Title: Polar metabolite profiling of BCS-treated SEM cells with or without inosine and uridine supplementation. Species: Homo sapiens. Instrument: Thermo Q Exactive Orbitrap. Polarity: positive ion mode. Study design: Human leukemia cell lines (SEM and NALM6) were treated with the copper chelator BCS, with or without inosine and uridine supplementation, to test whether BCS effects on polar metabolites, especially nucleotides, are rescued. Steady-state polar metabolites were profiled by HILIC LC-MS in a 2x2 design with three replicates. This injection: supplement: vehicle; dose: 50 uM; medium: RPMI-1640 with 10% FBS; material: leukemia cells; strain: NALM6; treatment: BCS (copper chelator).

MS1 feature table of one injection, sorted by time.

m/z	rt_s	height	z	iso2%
129.066	643	6.7e4	-	-
431.079	643	5.9e4	-	-
247.988	643	5.4e4	-	-
181.008	645	5.4e5	-	-
330.029	645	2.5e5	-	-
482.997	645	1.7e5	-	-
477.368	645	8.2e4	-	-
299.037	645	7.4e4	-	-
212.106	645	5.8e4	-	-
125.000	645	5.5e4	-	-
200.128	645	5.4e4	-	-
395.086	646	2.4e5	-	-
299.171	646	1.5e5	-	-
290.098	646	9.2e4	-	-
461.996	646	8.3e4	-	-
158.081	646	8.2e4	-	-
354.083	646	7.7e4	-	-
171.096	646	6.6e4	-	-
758.567	646	6.3e4	-	-
86.096	646	6.2e4	-	-
246.985	647	7.4e5	-	-
313.064	647	1.3e5	-	-
636.228	647	1.0e5	-	-
214.032	647	8.6e4	-	-
310.310	647	7.6e4	-	-
412.962	647	7.1e4	-	-
408.006	647	6.9e4	-	-
204.050	647	6.3e4	-	-
404.103	647	6.2e4	-	-
560.126	647	6.1e4	-	-
319.064	648	2.1e5	-	-
230.027	648	1.5e5	-	-
334.984	648	1.1e5	-	-
450.066	648	8.2e4	-	-
248.983	648	6.8e4	-	-
147.080	648	6.6e4	-	-
277.055	648	4.8e4	-	-
291.082	649	1.6e5	-	-
445.383	649	1.4e5	-	-
238.038	650	5.6e5	-	-
340.080	650	4.6e5	-	-
88.112	650	2.4e5	-	-
618.448	650	1.5e5	-	-
246.001	650	6.3e4	-	-
189.051	650	6.3e4	-	-
72.081	650	5.2e4	-	-
559.199	652	5.2e5	1	-
232.043	652	3.0e5	-	-
333.043	652	3.0e5	-	-
598.000	652	1.3e5	-	-
617.697	652	1.1e5	-	-
740.010	652	8.4e4	-	-
228.232	652	6.4e4	-	-
280.100	652	6.2e4	-	-
459.074	652	6.1e4	-	-
411.077	652	6.0e4	-	-
746.098	653	2.2e5	1	-
444.079	653	7.6e4	-	-
449.034	653	7.3e4	-	-
371.315	653	6.9e4	-	-
349.016	653	6.8e4	-	-
172.116	653	6.6e4	-	-
142.026	653	6.3e4	-	-
163.148	653	6.0e4	-	-
103.058	653	5.7e4	-	-
706.655	653	5.2e4	-	-
303.032	654	2.1e5	-	-
477.085	654	2.1e5	-	-
328.087	654	1.8e5	-	-
376.098	654	1.1e5	-	-
432.055	654	8.1e4	-	-
359.058	654	7.5e4	-	-
364.098	655	3.2e5	1	-
291.032	655	2.6e5	-	-
427.100	655	1.4e5	-	-
255.008	655	7.4e4	-	-
392.062	655	7.0e4	-	-
138.066	655	6.7e4	-	-
296.623	655	6.3e4	-	-
294.115	655	5.0e4	-	-
177.087	656	4.1e5	-	-
319.077	656	2.7e5	-	-
231.097	656	2.7e5	-	-
249.108	656	1.4e5	-	-
296.097	656	1.4e5	-	-
129.018	656	8.7e4	-	-
505.069	656	8.0e4	-	-
445.110	656	7.0e4	-	-
400.305	656	6.4e4	-	-
193.008	656	6.3e4	-	-
112.087	656	6.1e4	-	-
416.001	656	6.1e4	-	-
592.239	656	5.4e4	-	-
308.090	658	3.3e5	-	-
233.027	658	1.9e5	-	-
211.019	658	9.5e4	-	-
247.045	658	5.6e4	-	-
196.061	658	5.4e4	-	-
347.072	659	2.7e5	-	-
338.071	659	1.6e5	-	-
175.119	659	6.6e4	-	-
570.457	659	6.5e4	-	-
190.035	660	4.5e5	-	-
307.076	660	4.2e5	1	-
225.072	660	3.8e5	-	-
174.998	660	1.2e5	-	-
169.086	660	7.3e4	-	-
529.080	660	7.0e4	-	-
360.053	660	5.2e4	-	-
370.331	660	4.7e4	-	-
367.070	661	1.0e5	-	-
147.029	661	7.2e4	-	-
537.192	661	5.2e4	-	-
170.092	662	8.0e5	-	-
229.045	662	1.3e5	-	-
340.088	662	1.0e5	-	-
507.098	662	9.5e4	-	-
345.042	662	8.3e4	-	-
615.152	662	8.3e4	-	-
467.026	662	7.8e4	-	-
161.096	662	7.0e4	-	-
230.971	662	6.7e4	-	-
168.066	662	5.3e4	-	-
180.102	662	5.0e4	-	-
139.018	662	4.9e4	-	-
312.125	662	4.8e4	-	-
200.128	662	4.7e4	-	-
228.975	663	1.7e5	-	-
388.048	663	1.2e5	-	-
270.002	663	1.1e5	-	-
400.088	663	1.0e5	-	-
348.056	663	8.6e4	-	-
115.964	663	7.2e4	-	-
199.015	663	7.1e4	-	-
243.050	663	4.4e4	-	-
123.040	665	6.7e5	1	18
195.025	665	4.4e5	-	-
156.991	665	2.2e5	-	-
465.031	665	2.0e5	-	-
590.089	665	1.7e5	-	-
236.051	665	1.2e5	-	-
157.989	665	1.1e5	-	-
197.023	665	6.4e4	-	-
495.095	665	6.0e4	-	-
229.973	665	5.9e4	-	-
159.157	665	5.9e4	-	-
166.065	665	5.4e4	-	-
72.044	665	4.9e4	-	-
241.154	665	4.8e4	-	-
242.211	665	4.3e4	-	-
366.066	666	7.4e5	-	-
307.083	666	3.2e5	2	-
619.166	666	2.2e5	-	-
310.087	666	1.1e5	-	-
635.141	666	9.2e4	-	-
616.161	666	8.1e4	-	-
271.226	666	5.6e4	-	-
340.348	666	5.4e4	-	-
142.050	666	4.8e4	-	-
706.082	667	2.5e5	-	-
669.078	667	1.7e5	-	-
259.092	667	1.2e5	-	-
158.986	667	7.9e4	-	-
671.074	667	7.3e4	-	-
164.091	667	5.3e4	-	-
393.290	667	5.3e4	-	-
175.144	668	3.2e5	-	-
705.795	668	1.3e5	-	-
231.061	668	1.2e5	-	-
340.027	668	1.1e5	-	-
286.055	668	5.8e4	-	-
454.097	669	6.4e5	1	-
248.076	669	6.4e5	-	-
706.225	669	1.9e5	-	-
706.368	669	1.7e5	-	-
82.014	669	1.1e5	-	-
476.078	669	8.9e4	-	-
117.113	669	8.0e4	-	-
147.080	669	6.1e4	-	-
186.149	669	4.5e4	-	-
618.323	671	2.1e5	-	-
270.058	671	1.5e5	-	-
204.154	671	9.2e4	-	-
419.113	671	5.1e4	-	-
72.081	671	4.8e4	-	-
173.133	671	4.7e4	-	-
192.138	671	4.3e4	-	-
368.263	671	4.1e4	-	-
618.198	672	2.7e5	-	-
144.138	672	6.6e4	-	-
328.109	672	5.7e4	-	-
227.212	672	5.4e4	-	-
114.066	672	4.8e4	-	-
155.082	672	4.5e4	-	-
245.077	673	4.0e5	-	-
172.097	673	5.7e4	-	-
448.232	673	4.5e4	-	-
118.090	673	4.2e4	-	-
101.060	673	4.1e4	-	-
263.087	674	8.2e5	1	-
427.087	674	3.1e5	-	-
411.113	674	8.2e4	-	-
432.043	674	6.6e4	-	-
200.128	674	4.9e4	-	-
86.096	674	4.5e4	-	-
410.073	675	5.4e5	1	-
675.167	675	3.8e5	1	-
433.039	675	2.2e5	-	-
455.021	675	7.1e4	-	-
358.367	675	5.6e4	-	-
249.071	676	3.6e5	-	-
277.055	676	1.8e5	-	-
183.029	676	1.5e5	-	-
409.077	676	1.4e5	-	-
618.448	676	1.3e5	-	-
375.223	676	7.7e4	-	-
617.822	678	3.3e5	-	-
312.092	678	3.0e5	-	-
505.069	678	1.2e5	-	-
274.055	678	9.6e4	-	-
262.887	678	9.0e4	-	-
188.116	678	8.3e4	-	-
239.066	678	7.0e4	-	-
333.021	678	7.0e4	-	-
163.148	678	4.4e4	-	-
617.696	679	1.4e5	-	-
259.021	679	1.4e5	-	-
158.081	679	6.1e4	-	-
823.762	679	6.0e4	-	-
254.084	679	5.3e4	-	-
447.346	679	5.1e4	-	-
286.055	679	5.1e4	-	-
167.107	679	4.9e4	-	-
317.049	680	4.3e5	1	-
617.947	680	3.9e5	-	-
364.098	680	3.0e5	1	-
365.082	680	2.7e5	-	-
310.310	680	7.1e4	-	-
352.087	680	6.1e4	-	-
161.096	680	5.4e4	-	-
415.028	680	5.2e4	-	-
426.368	680	5.1e4	-	-
299.013	680	4.7e4	-	-
215.081	681	9.2e4	-	-
368.315	681	5.8e4	-	-
274.274	681	5.3e4	-	-
844.435	681	5.3e4	-	-
212.087	681	4.6e4	-	-
157.074	681	4.6e4	-	-
618.072	682	3.1e5	-	-
164.103	682	1.3e5	-	-
518.173	682	6.8e4	-	-
416.000	682	5.0e4	-	-
241.154	682	4.8e4	-	-
72.044	682	4.6e4	-	-
419.113	682	4.1e4	-	-
486.109	684	5.8e4	-	-
162.112	684	5.4e4	-	-
370.331	684	4.3e4	-	-
139.018	685	6.7e4	-	-
196.060	685	5.3e4	-	-
811.602	685	4.8e4	-	-
206.066	685	4.4e4	-	-
384.077	686	8.0e5	1	-
356.082	686	1.3e5	-	-
308.080	686	8.1e4	-	-
289.980	686	7.7e4	-	-
305.268	686	5.1e4	-	-
297.056	687	2.3e5	-	-
176.995	687	2.2e5	-	-
314.964	687	2.1e5	-	-
331.007	687	5.8e4	-	-
568.095	687	5.8e4	-	-
389.032	688	6.5e5	1	-
310.008	688	5.1e5	-	-
292.982	688	3.4e5	-	-
405.006	688	1.3e5	-	-
309.165	688	7.3e4	-	-
466.013	688	6.8e4	-	-
159.157	688	5.9e4	-	-
213.094	688	4.1e4	-	-
307.077	689	7.2e5	-	-
506.944	689	1.6e5	1	-
256.030	689	1.6e5	-	-
547.972	689	1.6e5	-	-
353.324	689	5.5e4	-	-
118.090	689	4.2e4	-	-
444.031	691	4.4e5	1	-
484.975	691	2.7e5	-	-
230.990	691	7.9e4	-	-
335.060	691	6.6e4	-	-
203.062	691	5.7e4	-	-
370.097	691	5.4e4	-	-
207.061	691	5.2e4	-	-
88.022	691	5.1e4	-	-
97.028	691	4.9e4	-	-
357.042	692	2.1e5	-	-
502.002	692	2.0e5	-	-
523.972	692	6.6e4	-	-
205.155	692	6.2e4	-	-
294.115	692	5.8e4	-	-
214.071	692	4.7e4	-	-
191.143	692	4.7e4	-	-
257.077	693	8.5e4	-	-
127.039	693	7.6e4	-	-
496.960	693	7.6e4	-	-
239.066	693	6.9e4	-	-
438.221	693	6.5e4	-	-
474.991	693	5.3e4	-	-
72.044	693	4.7e4	-	-
286.054	693	4.5e4	-	-
362.985	694	6.1e5	1	-
400.969	694	1.2e5	-	-
435.219	694	6.8e4	-	-
475.167	694	6.3e4	-	-
340.018	694	5.4e4	-	-
419.113	694	4.8e4	-	-
207.005	694	4.8e4	-	-
220.133	694	4.7e4	-	-
378.958	694	4.5e4	-	-
363.066	695	9.7e4	-	-
264.071	695	8.0e4	-	-
269.029	695	6.6e4	-	-
269.211	695	6.1e4	-	-
382.959	695	4.9e4	-	-
267.083	695	4.7e4	-	-
406.949	695	4.6e4	-	-
238.089	695	4.5e4	-	-
158.045	695	4.4e4	-	-
384.967	697	1.6e5	-	-
440.962	697	1.2e5	-	-
426.966	697	6.6e4	-	-
159.076	697	4.3e4	-	-
170.081	697	4.2e4	-	-
606.084	698	3.0e5	1	-
702.981	698	6.8e4	-	-
328.109	698	6.0e4	-	-
254.211	698	5.6e4	-	-
368.082	698	5.6e4	-	-
706.654	699	6.2e4	-	-
466.062	699	5.4e4	-	-
396.199	699	4.8e4	-	-
448.948	699	4.5e4	-	-
482.935	700	8.1e4	-	-
393.290	700	5.0e4	-	-
286.158	701	6.1e4	-	-
322.295	701	6.0e4	-	-
614.483	701	5.1e4	-	-
100.076	701	5.0e4	-	-
256.263	701	5.0e4	-	-
367.093	701	4.9e4	-	-
241.154	702	6.4e4	-	-
163.148	702	5.3e4	-	-
294.115	702	5.2e4	-	-
254.108	702	4.7e4	-	-
398.995	704	1.3e5	-	-
379.069	704	7.3e4	-	-
183.102	704	6.1e4	-	-
156.138	704	5.2e4	-	-
426.368	704	4.4e4	-	-
271.006	705	2.9e5	-	-
716.194	705	6.7e4	-	-
413.393	705	4.7e4	-	-
274.274	705	4.7e4	-	-
142.050	705	4.1e4	-	-
461.206	705	4.0e4	-	-
383.021	706	5.1e5	1	-
320.061	706	1.6e5	-	-
141.018	706	7.0e4	-	-
160.097	706	6.0e4	-	-
370.331	706	4.5e4	-	-
72.044	706	4.2e4	-	-
155.082	706	4.1e4	-	-
361.039	707	8.1e5	1	-
266.050	707	5.8e5	1	-
378.066	707	4.1e5	-	-
249.024	707	4.0e5	-	-
286.980	707	1.4e5	-	-
464.081	707	1.2e5	-	-
163.079	707	7.0e4	-	-
251.046	707	5.7e4	-	-
137.071	707	5.6e4	-	-
342.043	707	5.4e4	-	-
267.083	707	5.1e4	-	-
220.647	707	4.6e4	-	-
164.091	708	5.9e4	-	-
502.243	708	5.6e4	-	-
305.268	708	4.8e4	-	-
447.346	708	4.4e4	-	-
400.089	710	5.5e5	1	-
710.219	710	5.1e5	-	-
621.568	710	2.7e5	-	-
405.044	710	1.4e5	-	-
382.078	710	1.4e5	-	-
621.818	710	1.4e5	-	-
505.960	710	1.3e5	-	-
705.794	710	7.7e4	-	-
337.329	710	5.8e4	-	-
292.988	710	5.4e4	-	-
185.056	710	5.4e4	-	-
